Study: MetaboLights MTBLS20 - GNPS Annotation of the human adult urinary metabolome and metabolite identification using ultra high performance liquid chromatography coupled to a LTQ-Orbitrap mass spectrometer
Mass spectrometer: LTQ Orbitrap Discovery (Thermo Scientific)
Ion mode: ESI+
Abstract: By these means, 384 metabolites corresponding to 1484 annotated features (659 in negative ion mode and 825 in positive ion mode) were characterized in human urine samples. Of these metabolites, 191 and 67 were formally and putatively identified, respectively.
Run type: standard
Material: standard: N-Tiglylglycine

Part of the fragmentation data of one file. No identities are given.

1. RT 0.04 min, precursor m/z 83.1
> 80.5(999)
> 80.5(186)
> 51.5(155)
> 58.1(127)
> 67.3(114)
> 79.0(96)
> 81.3(89)
> 54.3(83)
> 55.6(82)
> 75.7(74)
> 56.9(70)
> 81.0(62)
> 62.6(57)
> 57.9(55)
> 67.1(53)

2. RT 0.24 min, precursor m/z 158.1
> 158.1(999)
> 83.0(725)
> 140.1(141)
> 55.1(127)
> 112.1(22)
> 80.5(15)

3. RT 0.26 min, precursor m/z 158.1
> 83.0(999)
> 140.1(211)
> 55.1(209)
> 80.5(39)
> 112.1(35)

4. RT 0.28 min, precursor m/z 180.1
> 180.1(999)
> 80.5(166)
> 169.9(98)
> 80.5(68)
> 86.1(64)
> 86.1(63)
> 139.0(56)
> 80.5(49)
> 86.1(46)
> 86.0(42)
> 163.8(38)
> 176.5(36)
> 67.3(34)
> 176.5(34)
> 58.6(32)
> 136.8(31)
> 160.8(31)
> 102.4(31)
> 51.5(30)
> 165.5(30)
> 146.1(27)
> 115.2(25)

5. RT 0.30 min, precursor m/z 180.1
> 80.5(999)
> 165.5(297)
> 169.9(225)
> 139.0(197)
> 176.5(155)
> 86.1(137)
> 136.8(124)
> 86.1(109)
> 115.1(104)
> 115.1(96)
> 118.4(95)
> 176.5(94)
> 131.1(90)
> 111.0(90)
> 78.9(87)
> 86.0(87)
> 176.5(86)
> 95.7(84)
> 53.8(83)
> 93.5(81)
> 135.2(81)
> 51.1(79)

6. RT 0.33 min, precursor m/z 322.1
> 322.1(999)
> 189.1(666)
> 201.4(199)
> 136.8(135)
> 189.1(119)
> 189.2(107)
> 304.0(105)
> 146.1(100)
> 316.9(99)
> 86.1(99)
> 197.1(98)
> 165.5(97)
> 86.1(92)
> 204.3(91)
> 115.1(90)
> 304.1(84)
> 86.1(81)
> 163.8(81)
> 176.5(75)
> 215.6(68)
> 102.4(67)
> 86.1(66)

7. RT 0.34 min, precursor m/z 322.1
> 189.1(999)
> 322.1(759)
> 80.5(512)
> 169.9(481)
> 193.7(319)
> 316.9(317)
> 201.4(205)
> 86.1(174)
> 204.3(170)
> 193.6(168)
> 304.0(167)
> 241.5(126)
> 165.5(120)
> 176.5(118)
> 215.6(96)
> 115.1(94)
> 81.3(91)
> 86.1(82)
> 269.3(82)
> 259.8(79)
> 184.9(75)
> 163.8(72)

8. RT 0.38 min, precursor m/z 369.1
> 281.1(999)
> 325.1(209)
> 322.1(129)
> 169.9(79)
> 189.1(58)
> 230.0(43)
> 201.4(43)
> 351.1(38)
> 316.9(29)
> 176.5(28)
> 193.7(26)
> 322.1(25)
> 316.8(22)
> 201.4(20)
> 215.6(20)

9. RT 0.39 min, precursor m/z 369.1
> 281.1(999)
> 322.1(369)
> 325.1(212)
> 337.7(68)
> 169.9(56)
> 230.0(56)
> 201.4(49)
> 316.8(43)
> 316.9(36)
> 351.1(36)
> 165.5(35)
> 304.0(34)
> 201.3(28)
> 163.8(25)
> 193.7(23)
> 316.8(22)
> 204.3(22)
> 354.0(21)
> 184.9(21)
> 176.5(20)
> 335.8(20)
> 353.8(20)

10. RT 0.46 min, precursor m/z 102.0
> 61.0(999)
> 81.5(429)
> 80.5(271)
> 80.5(173)
> 70.0(166)
> 86.1(149)
> 86.1(147)
> 86.1(102)
> 80.5(83)
> 86.0(72)
> 86.1(57)
> 67.3(56)
> 90.5(48)
> 74.2(47)
> 63.6(45)
> 81.0(43)
> 89.5(43)
> 60.4(39)
> 84.4(37)
> 96.1(36)
> 51.6(31)
> 69.5(30)

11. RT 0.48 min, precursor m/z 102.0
> 61.0(999)
> 81.5(360)
> 80.5(164)
> 70.0(107)
> 80.5(79)
> 86.1(73)
> 97.8(52)
> 86.1(52)
> 86.1(51)
> 90.5(45)
> 80.5(42)
> 86.1(41)
> 86.1(40)
> 62.6(37)
> 80.5(35)
> 93.5(35)
> 92.6(32)
> 97.8(32)
> 63.9(32)
> 56.3(31)
> 87.4(30)
> 67.3(30)

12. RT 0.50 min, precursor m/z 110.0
> 89.5(999)
> 83.0(368)
> 98.5(139)
> 80.5(135)
> 69.0(128)
> 89.5(114)
> 78.0(73)
> 86.1(53)
> 80.5(47)
> 86.1(47)
> 80.5(38)
> 86.1(36)
> 56.1(20)
> 97.0(20)
> 86.0(20)

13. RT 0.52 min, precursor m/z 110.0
> 89.5(999)
> 83.0(420)
> 80.5(198)
> 98.5(157)
> 69.0(143)
> 89.5(100)
> 78.0(89)
> 86.1(64)
> 86.1(51)
> 64.2(32)
> 86.1(28)
> 86.1(24)
> 61.3(23)
> 95.7(21)
> 67.3(20)

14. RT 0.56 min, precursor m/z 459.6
> 189.1(999)
> 322.1(906)
> 316.9(456)
> 201.4(351)
> 304.0(325)
> 397.1(308)
> 337.7(305)
> 176.5(245)
> 459.6(220)
> 189.2(219)
> 169.9(207)
> 115.1(198)
> 189.1(186)
> 193.7(183)
> 204.3(174)
> 322.0(173)
> 280.1(168)
> 215.6(162)
> 136.8(147)
> 345.9(144)
> 165.5(142)
> 322.2(140)

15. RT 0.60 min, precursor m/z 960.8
> 322.1(999)
> 661.9(433)
> 316.9(312)
> 337.7(267)
> 459.6(239)
> 397.4(221)
> 739.8(153)
> 316.8(145)
> 960.9(139)
> 553.0(134)
> 397.2(134)
> 960.6(123)
> 961.1(109)
> 524.6(108)
> 540.9(108)
> 397.3(107)
> 774.8(105)
> 841.7(100)
> 335.8(96)
> 304.1(91)
> 584.5(91)
> 397.1(85)

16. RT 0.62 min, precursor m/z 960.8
> 322.1(999)
> 459.6(559)
> 960.9(388)
> 661.9(305)
> 643.2(201)
> 398.1(164)
> 841.7(160)
> 322.1(155)
> 473.4(149)
> 337.7(144)
> 316.9(124)
> 524.6(122)
> 739.7(107)
> 335.8(99)
> 774.8(95)
> 270.0(94)
> 780.2(93)
> 270.0(85)
> 397.0(74)
> 460.5(74)
> 354.0(73)
> 429.4(73)

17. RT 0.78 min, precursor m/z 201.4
> 189.1(999)
> 80.5(740)
> 193.7(250)
> 86.1(209)
> 189.1(191)
> 201.4(190)
> 169.9(183)
> 189.2(181)
> 86.1(165)
> 165.5(149)
> 154.6(148)
> 201.3(144)
> 136.8(141)
> 193.6(124)
> 201.1(117)
> 86.1(114)
> 189.0(112)
> 201.3(112)
> 189.2(105)
> 193.8(105)
> 173.9(100)
> 80.5(98)

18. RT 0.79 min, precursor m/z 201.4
> 189.1(999)
> 201.4(552)
> 169.9(353)
> 193.7(235)
> 86.1(206)
> 201.3(199)
> 80.5(194)
> 193.6(162)
> 86.1(158)
> 197.1(114)
> 165.5(110)
> 136.8(90)
> 154.6(76)
> 70.0(76)
> 56.1(70)
> 99.3(60)
> 161.2(57)
> 198.1(52)
> 146.1(51)
> 162.2(48)
> 188.1(48)
> 115.1(47)

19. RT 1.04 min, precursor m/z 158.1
> 83.0(999)
> 80.5(298)
> 117.0(274)
> 158.0(229)
> 140.1(193)
> 55.1(181)
> 86.1(71)
> 158.1(68)
> 107.0(64)
> 136.8(57)
> 70.0(54)
> 86.1(53)
> 118.4(50)
> 61.3(50)
> 138.3(49)
> 154.6(47)
> 114.4(44)
> 69.9(43)
> 118.4(43)
> 114.9(42)
> 86.1(42)
> 112.1(42)

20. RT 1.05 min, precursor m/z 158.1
> 83.0(999)
> 80.5(526)
> 117.0(262)
> 140.1(207)
> 55.1(165)
> 80.5(153)
> 86.1(123)
> 86.1(92)
> 107.0(72)
> 58.6(71)
> 86.1(64)
> 131.1(63)
> 56.3(61)
> 86.1(61)
> 75.7(61)
> 70.0(60)
> 66.6(56)
> 115.1(55)
> 56.1(52)
> 53.3(52)
> 64.9(51)
> 115.1(50)

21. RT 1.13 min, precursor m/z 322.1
> 189.1(999)
> 322.1(432)
> 80.5(425)
> 193.7(252)
> 165.5(246)
> 322.1(245)
> 201.4(219)
> 304.0(205)
> 189.1(186)
> 193.8(172)
> 86.1(169)
> 316.9(153)
> 86.1(153)
> 80.5(140)
> 316.8(137)
> 115.1(134)
> 280.1(134)
> 215.6(125)
> 86.1(117)
> 189.0(117)
> 86.1(115)
> 173.9(109)

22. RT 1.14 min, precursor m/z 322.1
> 189.1(999)
> 201.4(582)
> 193.7(428)
> 169.9(370)
> 316.9(301)
> 322.1(251)
> 322.0(247)
> 322.1(239)
> 215.6(229)
> 193.8(214)
> 80.5(213)
> 189.2(201)
> 86.1(200)
> 201.3(197)
> 80.5(190)
> 86.1(184)
> 189.1(179)
> 204.3(172)
> 201.3(168)
> 80.5(167)
> 322.1(155)
> 193.6(151)

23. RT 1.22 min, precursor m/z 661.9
> 189.1(999)
> 322.1(947)
> 459.7(641)
> 201.4(320)
> 322.1(272)
> 337.7(265)
> 316.9(243)
> 193.7(235)
> 337.7(207)
> 524.6(173)
> 189.1(158)
> 540.6(158)
> 189.0(155)
> 655.3(152)
> 397.3(145)
> 540.9(141)
> 189.2(140)
> 643.6(139)
> 204.3(134)
> 259.8(132)
> 173.9(129)
> 540.5(125)

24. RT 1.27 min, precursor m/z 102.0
> 61.0(999)
> 81.5(327)
> 80.5(159)
> 70.0(117)
> 80.5(102)
> 86.1(72)
> 86.1(68)
> 86.1(60)
> 84.4(57)
> 86.1(57)
> 86.1(55)
> 90.5(42)
> 56.3(41)
> 56.1(39)
> 88.5(39)
> 86.0(38)
> 86.1(38)
> 70.0(37)
> 82.2(34)
> 81.0(34)
> 70.6(34)
> 54.6(34)

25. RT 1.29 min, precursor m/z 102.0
> 61.0(999)
> 80.5(423)
> 81.5(380)
> 70.0(150)
> 80.5(122)
> 86.1(120)
> 86.1(80)
> 86.1(77)
> 72.8(64)
> 86.0(62)
> 70.6(54)
> 62.6(51)
> 86.1(50)
> 86.1(50)
> 79.3(39)
> 85.7(38)
> 54.9(36)
> 89.5(35)
> 81.0(35)
> 63.6(34)
> 71.0(33)
> 62.5(33)

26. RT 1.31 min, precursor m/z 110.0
> 89.5(999)
> 83.0(360)
> 98.5(135)
> 69.0(121)
> 78.0(67)
> 80.5(57)
> 80.5(43)
> 86.1(31)
> 86.1(31)
> 86.1(29)

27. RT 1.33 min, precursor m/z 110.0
> 89.5(999)
> 83.0(395)
> 98.5(135)
> 69.0(133)
> 80.5(123)
> 78.0(77)
> 86.1(32)
> 80.5(29)
> 86.1(27)
> 86.1(25)
> 64.2(22)

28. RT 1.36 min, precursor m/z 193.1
> 189.1(999)
> 193.1(471)
> 80.5(417)
> 169.9(217)
> 162.1(207)
> 189.2(206)
> 189.1(171)
> 165.5(164)
> 86.1(143)
> 51.5(129)
> 86.1(119)
> 154.6(117)
> 189.0(117)
> 80.5(109)
> 184.9(108)
> 189.2(104)
> 64.2(98)
> 149.1(96)
> 176.5(93)
> 163.8(91)
> 189.0(91)
> 176.5(88)

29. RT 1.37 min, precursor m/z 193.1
> 189.1(999)
> 189.1(958)
> 80.5(287)
> 169.9(244)
> 80.5(210)
> 162.1(207)
> 86.1(200)
> 176.5(200)
> 86.1(197)
> 86.1(191)
> 165.5(178)
> 189.1(176)
> 135.1(159)
> 106.8(151)
> 66.6(141)
> 189.2(133)
> 154.6(129)
> 115.1(127)
> 64.2(124)
> 189.2(121)
> 81.0(119)
> 118.4(117)

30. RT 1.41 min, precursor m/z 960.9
> 322.1(999)
> 459.7(260)
> 661.9(233)
> 459.6(211)
> 337.7(169)
> 661.8(159)
> 961.2(156)
> 961.0(156)
> 337.7(136)
> 316.8(118)
> 841.7(102)
> 322.0(97)
> 397.2(95)
> 358.0(92)
> 304.2(92)
> 429.4(82)
> 280.1(81)
> 328.8(80)
> 541.8(79)
> 397.1(78)
> 322.1(72)
> 540.9(72)
